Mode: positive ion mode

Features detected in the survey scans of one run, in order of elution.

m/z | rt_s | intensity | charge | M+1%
129.993 | 1056 | 3.1e1 | - | -
560.522 | 1056 | 3.1e1 | - | -
960.588 | 1056 | 2.7e1 | 1 | 93
657.610 | 1056 | 2.1e1 | - | -
457.342 | 1056 | 2.0e1 | - | -
675.507 | 1056 | 1.9e1 | - | -
515.420 | 1056 | 1.6e1 | - | -
147.989 | 1056 | 1.5e1 | - | -
621.615 | 1056 | 3.5e1 | - | -
217.111 | 1056 | 3.2e1 | - | -
531.393 | 1056 | 2.2e1 | - | -
698.672 | 1056 | 2.1e1 | - | -
597.503 | 1056 | 2.0e1 | - | -
765.524 | 1056 | 1.7e1 | - | -
497.491 | 1056 | 1.4e1 | - | -
663.679 | 1057 | 3.0e1 | - | -
615.556 | 1057 | 2.9e1 | - | -
506.465 | 1057 | 2.4e1 | - | -
729.699 | 1057 | 2.3e1 | - | -
564.548 | 1058 | 6.2e1 | - | -
719.549 | 1058 | 3.4e1 | - | -
637.658 | 1058 | 3.2e1 | - | -
663.484 | 1058 | 3.0e1 | - | -
507.467 | 1058 | 2.3e1 | - | -
685.443 | 1058 | 2.3e1 | - | -
469.932 | 1058 | 2.1e1 | - | -
525.521 | 1058 | 1.9e1 | - | -
634.621 | 1058 | 6.5e1 | - | -
602.569 | 1058 | 5.0e1 | - | -
265.969 | 1059 | 4.9e1 | - | -
547.505 | 1059 | 3.0e1 | - | -
671.624 | 1059 | 2.2e1 | - | -
401.940 | 1059 | 1.9e1 | - | -
482.425 | 1059 | 1.9e1 | - | -
624.656 | 1059 | 4.9e1 | - | -
554.572 | 1059 | 4.8e1 | - | -
158.970 | 1059 | 4.4e1 | - | -
616.578 | 1059 | 4.3e1 | - | -
678.705 | 1059 | 4.2e1 | - | -
603.557 | 1059 | 2.9e1 | - | -
597.623 | 1059 | 2.8e1 | - | -
517.431 | 1059 | 1.9e1 | - | -
718.732 | 1059 | 1.9e1 | - | -
527.430 | 1059 | 1.9e1 | - | -
564.557 | 1060 | 6.7e1 | - | -
562.528 | 1060 | 4.9e1 | - | -
607.596 | 1060 | 4.3e1 | - | -
534.506 | 1060 | 4.1e1 | - | -
601.540 | 1060 | 3.8e1 | - | -
718.719 | 1060 | 3.7e1 | - | -
535.499 | 1060 | 3.3e1 | - | -
533.483 | 1060 | 3.1e1 | - | -
429.323 | 1060 | 2.7e1 | - | -
401.949 | 1060 | 1.7e1 | - | -
480.455 | 1060 | 1.5e1 | - | -
582.599 | 1061 | 6.0e1 | - | -
568.587 | 1061 | 5.7e1 | - | -
674.661 | 1061 | 4.8e1 | - | -
647.626 | 1061 | 3.2e1 | - | -
557.479 | 1061 | 2.6e1 | - | -
494.474 | 1061 | 2.3e1 | - | -
273.169 | 1061 | 2.2e1 | - | -
492.456 | 1061 | 2.0e1 | - | -
618.595 | 1061 | 6.3e1 | - | -
548.520 | 1061 | 5.2e1 | - | -
581.576 | 1061 | 4.1e1 | - | -
587.528 | 1061 | 3.6e1 | - | -
413.281 | 1061 | 2.9e1 | - | -
406.330 | 1061 | 2.3e1 | - | -
495.471 | 1061 | 2.1e1 | - | -
664.680 | 1062 | 5.8e1 | - | -
574.527 | 1062 | 3.4e1 | - | -
498.504 | 1062 | 3.1e1 | - | -
627.561 | 1062 | 2.8e1 | - | -
740.705 | 1062 | 1.9e1 | - | -
702.565 | 1062 | 1.8e1 | - | -
541.443 | 1062 | 1.7e1 | - | -
695.488 | 1062 | 1.5e1 | - | -
524.527 | 1062 | 5.4e1 | - | -
510.505 | 1062 | 3.4e1 | - | -
546.499 | 1062 | 3.2e1 | - | -
523.500 | 1062 | 3.1e1 | - | -
532.485 | 1062 | 2.9e1 | - | -
675.674 | 1062 | 2.5e1 | - | -
691.710 | 1062 | 2.1e1 | - | -
662.656 | 1063 | 5.9e1 | - | -
567.565 | 1063 | 4.4e1 | - | -
560.521 | 1063 | 4.2e1 | - | -
600.547 | 1063 | 3.5e1 | - | -
656.603 | 1063 | 3.3e1 | - | -
443.336 | 1063 | 2.9e1 | - | -
505.458 | 1063 | 1.7e1 | - | -
624.648 | 1063 | 6.6e1 | - | -
554.565 | 1063 | 6.4e1 | - | -
650.662 | 1063 | 6.1e1 | - | -
540.548 | 1063 | 5.5e1 | - | -
658.630 | 1063 | 4.8e1 | - | -
959.584 | 1063 | 3.9e1 | - | -
708.509 | 1063 | 2.2e1 | - | -
626.677 | 1063 | 2.0e1 | - | -
478.433 | 1063 | 1.8e1 | - | -
596.616 | 1064 | 6.1e1 | - | -
568.578 | 1064 | 5.9e1 | - | -
522.507 | 1064 | 4.9e1 | - | -
574.535 | 1064 | 4.8e1 | - | -
551.531 | 1064 | 4.1e1 | - | -
609.621 | 1064 | 4.1e1 | - | -
637.634 | 1064 | 4.0e1 | - | -
526.536 | 1064 | 3.9e1 | - | -
549.511 | 1064 | 3.8e1 | - | -
581.587 | 1064 | 3.7e1 | - | -
663.649 | 1064 | 3.7e1 | - | -
686.659 | 1064 | 3.2e1 | - | -
716.707 | 1064 | 2.6e1 | - | -
689.679 | 1064 | 2.3e1 | - | -
691.479 | 1064 | 1.9e1 | - | -
500.518 | 1064 | 1.6e1 | - | -
327.258 | 1064 | 1.6e1 | - | -
565.548 | 1064 | 5.8e1 | - | -
616.585 | 1064 | 5.7e1 | - | -
603.566 | 1064 | 5.0e1 | - | -
526.527 | 1064 | 4.6e1 | - | -
589.548 | 1064 | 4.4e1 | - | -
560.516 | 1064 | 3.9e1 | - | -
401.294 | 1064 | 3.9e1 | - | -
508.489 | 1064 | 3.2e1 | - | -
521.487 | 1064 | 2.9e1 | - | -
487.362 | 1064 | 2.1e1 | - | -
706.737 | 1064 | 2.0e1 | - | -
576.549 | 1065 | 6.3e1 | - | -
660.646 | 1065 | 5.8e1 | - | -
588.551 | 1065 | 5.0e1 | - | -
575.531 | 1065 | 4.7e1 | - | -
540.554 | 1065 | 4.5e1 | - | -
672.643 | 1065 | 4.1e1 | - | -
547.495 | 1065 | 3.7e1 | - | -
700.667 | 1065 | 3.0e1 | - | -
684.639 | 1065 | 3.0e1 | - | -
531.463 | 1065 | 2.8e1 | - | -
732.733 | 1065 | 2.7e1 | - | -
681.708 | 1065 | 2.1e1 | - | -
653.569 | 1065 | 1.9e1 | - | -
658.536 | 1065 | 1.9e1 | - | -
648.648 | 1065 | 6.3e1 | - | -
578.571 | 1065 | 6.2e1 | - | -
537.519 | 1065 | 3.6e1 | - | -
547.503 | 1065 | 3.3e1 | - | -
655.595 | 1065 | 3.2e1 | - | -
637.649 | 1065 | 3.1e1 | - | -
509.483 | 1065 | 3.0e1 | - | -
694.496 | 1065 | 2.4e1 | - | -
514.539 | 1065 | 2.3e1 | - | -
486.272 | 1065 | 2.0e1 | - | -
492.446 | 1065 | 1.6e1 | - | -
644.612 | 1066 | 5.2e1 | - | -
524.518 | 1066 | 5.1e1 | - | -
561.524 | 1066 | 3.6e1 | - | -
512.528 | 1066 | 3.2e1 | - | -
959.597 | 1066 | 2.3e1 | - | -
371.285 | 1066 | 2.3e1 | - | -
575.415 | 1066 | 1.7e1 | - | -
553.544 | 1066 | 4.7e1 | - | -
674.669 | 1066 | 4.6e1 | - | -
593.586 | 1066 | 4.5e1 | - | -
652.671 | 1066 | 4.3e1 | - | -
520.492 | 1066 | 3.8e1 | - | -
539.533 | 1066 | 3.4e1 | - | -
528.553 | 1066 | 2.3e1 | - | -
630.600 | 1067 | 5.6e1 | - | -
586.531 | 1067 | 4.6e1 | - | -
688.667 | 1067 | 4.6e1 | - | -
567.560 | 1067 | 4.5e1 | - | -
583.598 | 1067 | 3.2e1 | - | -
698.665 | 1067 | 2.1e1 | - | -
571.492 | 1067 | 2.1e1 | - | -
679.700 | 1067 | 1.8e1 | - | -
638.660 | 1067 | 4.6e1 | - | -
672.645 | 1068 | 3.2e1 | - | -
121.964 | 1069 | 5.9e1 | - | -
124.965 | 1070 | 3.9e1 | - | -
201.982 | 1070 | 3.6e1 | - | -
370.842 | 1070 | 4.3e1 | - | -
178.994 | 1070 | 3.6e1 | - | -
374.789 | 1070 | 1.9e1 | - | -
126.968 | 1071 | 3.7e1 | - | -
187.962 | 1071 | 2.1e1 | - | -
230.882 | 1071 | 1.5e1 | - | -
169.981 | 1071 | 5.9e1 | - | -
102.015 | 1071 | 1.5e1 | - | -
165.986 | 1072 | 5.8e1 | - | -
124.961 | 1072 | 2.4e1 | - | -
254.918 | 1072 | 5.9e1 | - | -
239.895 | 1072 | 5.4e1 | - | -
341.919 | 1072 | 3.1e1 | - | -
255.914 | 1072 | 1.8e1 | - | -
414.757 | 1072 | 1.4e1 | - | -
253.912 | 1073 | 5.9e1 | - | -
353.838 | 1073 | 4.6e1 | - | -
341.816 | 1073 | 4.3e1 | - | -
534.636 | 1073 | 1.8e1 | - | -
212.888 | 1073 | 2.4e1 | - | -
273.894 | 1073 | 1.8e1 | - | -
174.961 | 1074 | 5.1e1 | - | -
370.836 | 1074 | 3.7e1 | - | -
293.866 | 1074 | 3.6e1 | - | -
272.883 | 1074 | 3.3e1 | - | -
133.931 | 1074 | 2.8e1 | - | -
148.938 | 1074 | 1.5e1 | - | -
201.982 | 1074 | 3.9e1 | - | -
300.895 | 1074 | 2.5e1 | - | -
243.894 | 1075 | 2.7e1 | - | -
163.998 | 1075 | 1.8e1 | - | -
169.981 | 1076 | 6.4e1 | - | -
171.998 | 1076 | 6.0e1 | - | -
294.866 | 1076 | 2.4e1 | - | -
112.962 | 1076 | 5.4e1 | - | -
143.965 | 1076 | 3.7e1 | - | -
147.972 | 1077 | 6.3e1 | - | -
156.972 | 1077 | 5.2e1 | - | -
259.894 | 1077 | 3.7e1 | - | -
262.866 | 1077 | 3.0e1 | - | -
271.898 | 1077 | 2.4e1 | - | -
151.957 | 1077 | 2.0e1 | - | -
114.973 | 1078 | 6.2e1 | - | -
169.984 | 1078 | 5.5e1 | - | -
110.523 | 1078 | 3.4e1 | - | -
140.961 | 1078 | 2.7e1 | - | -
146.982 | 1078 | 2.2e1 | - | -
301.895 | 1078 | 2.2e1 | - | -
180.990 | 1078 | 1.7e1 | - | -
453.791 | 1078 | 5.3e1 | - | -
126.967 | 1078 | 3.0e1 | - | -
509.721 | 1078 | 1.5e1 | - | -
127.458 | 1078 | 1.5e1 | - | -
304.894 | 1079 | 5.0e1 | - | -
115.970 | 1079 | 4.7e1 | - | -
494.820 | 1079 | 3.4e1 | - | -
176.979 | 1079 | 2.0e1 | - | -
213.892 | 1079 | 1.7e1 | - | -
127.967 | 1079 | 1.6e1 | - | -
260.875 | 1079 | 3.2e1 | - | -
117.941 | 1079 | 2.6e1 | - | -
137.993 | 1079 | 2.5e1 | - | -
165.989 | 1079 | 1.6e1 | - | -
112.965 | 1080 | 4.1e1 | - | -
276.898 | 1080 | 2.8e1 | - | -
262.871 | 1081 | 2.9e1 | - | -
288.904 | 1081 | 1.6e1 | - | -
145.936 | 1082 | 3.9e1 | - | -
144.988 | 1082 | 2.3e1 | - | -
318.797 | 1082 | 2.3e1 | - | -
256.898 | 1083 | 3.0e1 | - | -
146.979 | 1083 | 1.7e1 | - | -
213.900 | 1083 | 1.6e1 | - | -
597.645 | 1083 | 1.9e1 | - | -
131.934 | 1083 | 1.6e1 | - | -
217.864 | 1083 | 1.5e1 | - | -
261.873 | 1084 | 1.5e1 | - | -
276.906 | 1085 | 2.5e1 | - | -
117.937 | 1085 | 1.9e1 | - | -
363.797 | 1085 | 6.7e1 | 1 | 23
509.731 | 1085 | 2.1e1 | - | -
241.892 | 1086 | 3.5e1 | - | -
305.903 | 1086 | 1.9e1 | - | -
218.876 | 1086 | 1.5e1 | - | -
288.897 | 1087 | 1.6e1 | - | -
143.967 | 1088 | 3.7e1 | - | -
140.965 | 1088 | 2.8e1 | - | -
270.894 | 1088 | 1.8e1 | - | -
218.869 | 1088 | 1.5e1 | - | -
156.975 | 1089 | 2.9e1 | - | -
184.989 | 1089 | 2.1e1 | - | -
247.874 | 1089 | 2.1e1 | - | -
244.875 | 1089 | 2.6e1 | - | -
305.898 | 1089 | 2.0e1 | - | -
512.816 | 1089 | 1.5e1 | - | -
408.800 | 1090 | 5.0e1 | - | -
143.965 | 1090 | 4.6e1 | - | -
263.867 | 1090 | 4.3e1 | - | -
100.509 | 1090 | 2.2e1 | - | -
193.932 | 1091 | 1.6e1 | - | -
117.941 | 1092 | 2.5e1 | - | -
276.900 | 1092 | 2.3e1 | - | -
453.776 | 1093 | 2.3e1 | - | -
363.799 | 1094 | 3.8e1 | - | -
244.872 | 1095 | 2.5e1 | - | -
156.972 | 1095 | 1.9e1 | - | -
142.964 | 1097 | 6.1e1 | - | -
117.943 | 1097 | 3.3e1 | - | -
408.792 | 1098 | 3.8e1 | - | -
131.934 | 1098 | 1.6e1 | - | -
159.972 | 1098 | 4.5e1 | - | -
140.963 | 1098 | 1.9e1 | - | -
145.933 | 1099 | 3.5e1 | - | -
125.968 | 1099 | 1.4e1 | - | -
263.872 | 1100 | 3.2e1 | - | -
115.969 | 1100 | 3.1e1 | - | -
154.971 | 1101 | 2.4e1 | - | -
114.973 | 1101 | 3.5e1 | - | -
186.965 | 1103 | 4.7e1 | - | -
303.895 | 1103 | 1.6e1 | - | -
139.968 | 1104 | 5.0e1 | - | -
258.889 | 1105 | 5.6e1 | - | -
117.937 | 1105 | 2.7e1 | - | -
186.962 | 1106 | 5.3e1 | - | -
145.939 | 1107 | 5.2e1 | - | -
363.796 | 1107 | 2.0e1 | - | -
135.947 | 1108 | 1.7e1 | - | -
115.973 | 1108 | 1.9e1 | - | -
262.863 | 1110 | 1.6e1 | - | -
146.941 | 1112 | 2.3e1 | - | -
154.976 | 1112 | 2.0e1 | - | -
241.888 | 1113 | 1.8e1 | - | -
100.934 | 1113 | 1.8e1 | - | -
154.969 | 1114 | 1.9e1 | - | -
408.801 | 1115 | 1.8e1 | - | -
107.955 | 1117 | 2.0e1 | - | -
118.946 | 1117 | 6.7e1 | - | -
114.970 | 1119 | 2.4e1 | - | -
145.936 | 1120 | 4.4e1 | - | -
146.944 | 1120 | 3.1e1 | - | -
154.975 | 1120 | 1.7e1 | - | -
159.972 | 1120 | 2.5e1 | - | -
143.961 | 1122 | 3.3e1 | - | -
107.957 | 1122 | 1.9e1 | - | -
100.935 | 1124 | 2.5e1 | - | -
159.975 | 1126 | 2.0e1 | - | -
241.891 | 1126 | 1.8e1 | - | -
114.968 | 1126 | 1.5e1 | - | -
182.978 | 1127 | 1.9e1 | - | -
142.968 | 1128 | 3.5e1 | - | -
107.954 | 1130 | 2.8e1 | - | -
159.970 | 1131 | 1.6e1 | - | -
258.891 | 1132 | 2.5e1 | - | -
139.973 | 1132 | 2.4e1 | - | -
100.935 | 1132 | 1.7e1 | - | -
186.961 | 1133 | 3.7e1 | - | -
182.972 | 1134 | 1.6e1 | - | -
114.968 | 1135 | 1.9e1 | - | -
258.896 | 1138 | 2.6e1 | - | -
118.947 | 1139 | 6.3e1 | - | -
145.937 | 1140 | 5.0e1 | - | -
163.945 | 1140 | 2.0e1 | - | -
142.964 | 1141 | 2.5e1 | - | -
159.972 | 1141 | 2.0e1 | - | -
142.967 | 1141 | 1.9e1 | - | -
139.966 | 1145 | 1.8e1 | - | -
107.953 | 1146 | 2.8e1 | - | -
258.895 | 1146 | 2.2e1 | - | -
186.965 | 1146 | 2.8e1 | - | -
135.950 | 1148 | 4.5e1 | - | -
146.944 | 1148 | 3.3e1 | - | -
143.964 | 1150 | 3.8e1 | - | -
145.959 | 1150 | 2.0e1 | - | -
163.946 | 1150 | 1.8e1 | - | -
117.939 | 1154 | 4.7e1 | - | -
186.963 | 1157 | 2.8e1 | - | -
146.941 | 1159 | 2.0e1 | - | -
142.968 | 1166 | 1.6e1 | - | -
